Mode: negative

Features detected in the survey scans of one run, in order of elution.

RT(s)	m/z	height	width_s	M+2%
266	112.990	6.1e0	7	-
266	122.892	5.1e0	3	-
266	141.860	4.3e0	4	-
267	369.083	9.1e0	7	-
267	190.933	5.1e0	3	-
267	162.980	1.0e1	3	-
267	115.915	8.1e0	2	-
268	811.293	1.8e1	4	-
268	866.194	1.4e1	4	-
268	830.334	2.5e1	4	-
268	618.264	2.0e1	2	-
269	828.290	4.1e1	4	-
269	845.297	1.5e1	2	-
270	372.040	1.2e1	5	-
271	259.013	2.4e1	3	-
271	980.063	3.8e1	2	-
271	897.156	3.2e1	4	-
271	529.982	3.1e1	4	-
271	875.221	1.4e1	2	-
271	311.921	1.3e1	3	-
272	576.977	2.7e1	5	-
272	152.892	2.5e1	4	-
272	965.094	1.5e1	2	-
272	546.040	1.1e1	4	-
272	778.251	9.1e0	5	-
272	521.973	1.2e1	4	-
272	146.046	1.2e1	2	-
272	959.355	7.1e0	4	-
273	511.047	2.9e1	4	-
274	485.109	3.3e1	2	-
274	433.191	2.3e1	3	-
275	137.007	5.2e1	6	-
275	697.215	1.1e1	5	-
276	753.223	4.9e1	5	-
276	132.867	7.1e0	4	-
277	675.113	4.6e1	3	-
277	134.985	7.1e0	4	-
278	630.066	1.7e1	3	-
278	681.079	1.2e1	3	-
278	707.107	9.1e0	3	-
278	702.024	4.6e1	3	-
278	991.360	3.5e1	3	-
278	183.014	1.5e1	5	-
278	887.272	9.1e0	5	-
278	162.977	5.1e0	4	-
279	907.328	2.8e1	4	-
279	1008.358	9.1e0	4	-
280	618.100	5.5e1	3	-
280	327.122	8.1e0	4	-
281	429.214	6.1e0	4	-
281	145.931	5.1e0	9	-
281	620.107	3.9e1	3	-
282	146.935	1.0e1	5	-
282	173.081	9.1e0	7	-
282	174.880	7.1e0	3	-
282	530.017	7.1e0	4	-
283	118.993	5.7e0	4	-
283	190.927	5.1e0	4	-
283	637.119	5.1e0	3	-
283	875.278	5.1e0	5	-
283	127.871	1.0e1	13	-
283	162.982	8.1e0	6	-
284	834.221	1.2e1	4	-
284	779.268	9.1e0	4	-
284	755.245	7.7e0	8	-
284	161.040	1.5e1	6	-
285	454.019	4.8e1	4	-
285	183.012	1.6e1	9	-
285	162.836	8.1e0	5	-
286	978.306	1.9e1	3	-
286	820.292	1.7e1	8	-
286	474.147	1.7e1	3	-
286	784.144	9.1e0	4	-
286	123.905	3.0e0	4	-
287	118.992	4.1e0	4	-
288	486.042	2.5e1	2	-
288	102.947	2.0e1	9	-
288	791.274	7.1e0	3	-
288	1103.407	6.1e0	4	-
288	817.246	5.1e0	4	-
288	508.056	4.2e0	5	-
288	562.057	2.2e1	3	-
288	855.305	2.0e1	5	-
289	604.050	1.4e1	6	-
289	753.227	5.3e1	3	-
289	387.168	5.0e1	4	-
289	178.980	1.2e1	5	-
289	811.296	1.2e1	5	-
289	160.847	1.2e1	5	-
290	345.114	2.5e1	3	-
290	754.214	1.7e1	4	-
290	146.940	1.2e1	10	-
290	162.981	1.1e1	3	-
290	145.927	6.1e0	4	-
290	824.303	4.1e0	4	-
291	982.306	1.7e1	5	-
291	977.298	1.2e1	3	-
292	565.186	3.7e1	4	-
292	981.317	2.8e1	3	-
292	112.990	5.1e0	4	-
292	193.050	4.1e1	6	-
293	116.927	4.9e1	26	-
293	511.187	2.2e1	3	-
293	195.065	1.5e1	5	-
293	351.016	2.7e1	3	-
293	833.004	2.6e1	4	-
293	115.920	1.4e1	10	-
294	1077.148	4.1e1	5	-
294	769.030	3.5e1	8	-
294	739.072	3.0e1	5	-
294	1465.116	2.9e1	4	-
294	1092.131	1.8e1	3	-
294	505.133	4.4e1	3	-
294	342.105	4.2e1	5	-
294	371.064	4.0e1	4	-
294	747.043	3.4e1	4	-
294	740.058	3.2e1	7	-
294	135.044	2.8e1	5	-
294	226.079	2.6e1	4	-
294	151.040	2.4e1	4	-
294	121.028	2.3e1	3	-
294	195.032	2.0e1	3	-
294	682.148	1.4e1	4	-
295	402.132	4.4e1	4	-
295	1041.174	4.3e1	5	-
295	562.122	3.9e1	4	-
295	740.071	3.8e1	6	-
295	764.039	3.8e1	4	-
295	342.113	3.4e1	7	-
295	499.168	3.2e1	4	-
295	712.133	3.2e1	4	-
295	780.044	3.1e1	4	-
295	152.045	2.6e1	2	-
295	1807.208	2.3e1	3	-
295	526.012	1.6e1	3	-
295	384.980	1.3e1	3	-
295	860.025	1.1e1	2	-
295	666.124	2.7e1	4	-
295	750.049	2.6e1	4	-
295	428.964	2.6e1	4	-
295	372.047	2.0e1	5	-
295	397.003	1.9e1	3	-
295	433.103	1.7e1	6	-
295	672.247	1.5e1	4	-
295	1097.075	1.4e1	3	-
295	1098.100	1.3e1	2	-
296	823.300	5.8e1	5	-
296	137.009	4.8e1	27	-
296	699.104	3.7e1	3	-
296	859.004	1.5e1	4	-
296	467.162	5.5e1	5	-
296	351.153	5.2e1	3	-
296	489.957	1.9e1	7	-
296	537.334	1.6e1	5	-
296	600.908	1.4e1	3	-
297	753.228	1.8e1	5	-
298	577.147	3.1e1	5	-
298	499.911	5.1e1	7	-
298	307.165	2.8e1	5	-
298	653.171	2.7e1	4	-
298	687.066	1.6e1	5	-
298	780.025	1.5e1	4	-
298	801.053	1.4e1	6	-
298	317.060	1.0e1	6	-
299	819.220	5.6e1	5	-
299	1126.068	4.6e1	7	-
299	478.076	3.8e1	4	-
299	143.951	3.3e1	6	-
299	562.127	3.3e1	4	-
299	440.973	3.1e1	3	-
299	802.980	2.3e1	4	-
299	151.036	1.4e1	4	-
299	787.963	1.4e1	4	-
299	442.984	8.1e0	4	-
299	134.018	5.8e1	5	-
299	770.029	2.6e1	3	-
299	121.026	1.7e1	7	-
299	1110.067	1.4e1	5	-
299	150.026	1.4e1	5	-
299	731.260	8.2e0	4	-
300	464.945	5.8e1	7	-
300	1125.041	3.4e1	4	-
300	820.241	2.7e1	6	-
300	518.130	2.5e1	4	-
300	466.930	2.4e1	6	-
300	1096.131	1.5e1	6	-
300	323.037	1.5e1	5	-
300	221.900	1.5e1	5	-
300	772.045	1.4e1	4	-
300	1057.149	1.3e1	4	-
300	798.983	1.0e1	4	-
300	152.049	9.1e0	3	-
300	392.988	5.0e1	4	-
300	187.941	4.0e1	5	-
300	448.076	2.3e1	5	-
300	763.299	1.1e1	4	-
300	366.007	1.0e1	4	-
301	959.330	9.1e0	4	-
302	784.172	8.1e0	3	-
302	416.107	4.6e1	4	-
